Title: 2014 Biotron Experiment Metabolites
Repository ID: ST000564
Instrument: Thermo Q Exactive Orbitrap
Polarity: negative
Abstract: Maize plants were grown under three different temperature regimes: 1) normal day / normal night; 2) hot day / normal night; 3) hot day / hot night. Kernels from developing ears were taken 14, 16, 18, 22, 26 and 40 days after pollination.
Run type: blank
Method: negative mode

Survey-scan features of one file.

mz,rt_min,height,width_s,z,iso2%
498.2151,16.68,2.4e4,32,-,-
778.5598,16.68,2.0e4,11,1,-
111.0069,16.69,9.5e4,6,-,-
693.4506,16.69,1.8e4,2,-,-
143.9811,16.69,1.7e4,2,-,-
144.9771,16.70,1.0e5,4,-,-
135.9708,16.70,1.6e4,2,-,-
96.9692,16.72,1.8e5,68,-,-
486.3975,16.72,8.8e4,102,-,-
857.6750,16.72,7.7e4,150,-,-
872.5582,16.72,3.1e4,65,-,-
962.5366,16.72,2.2e4,80,-,-
100.9607,16.72,1.3e5,18,-,-
100.9333,16.72,6.4e4,31,-,-
139.0035,16.72,2.1e4,23,-,-
502.2071,16.74,1.6e4,2,-,-
501.2082,16.75,1.6e4,7,-,-
675.0919,16.75,3.4e4,10,-,-
186.9292,16.75,1.6e4,19,-,-
461.3767,16.76,2.3e4,27,-,-
868.4065,16.76,1.7e4,16,-,-
330.9794,16.76,1.6e4,13,-,-
144.9771,16.76,1.2e5,5,-,-
140.0352,16.76,2.8e4,78,-,-
901.5957,16.76,2.7e4,63,-,-
119.0347,16.76,2.0e4,9,-,-
789.5848,16.76,1.8e4,5,-,-
834.6132,16.77,4.8e4,138,-,-
224.9990,16.77,3.5e4,60,-,-
870.5467,16.78,1.4e5,183,-,-
938.5369,16.78,4.9e4,92,1,-
180.9891,16.78,2.8e4,77,-,-
792.5303,16.78,2.2e4,16,-,-
821.5663,16.78,1.9e4,28,-,-
476.3698,16.78,1.9e4,15,-,-
825.5467,16.78,6.2e4,31,-,-
218.9634,16.78,2.4e4,25,-,-
280.9827,16.78,1.6e4,8,-,-
924.5941,16.79,1.5e4,6,-,-
246.0981,16.79,2.8e4,62,-,-
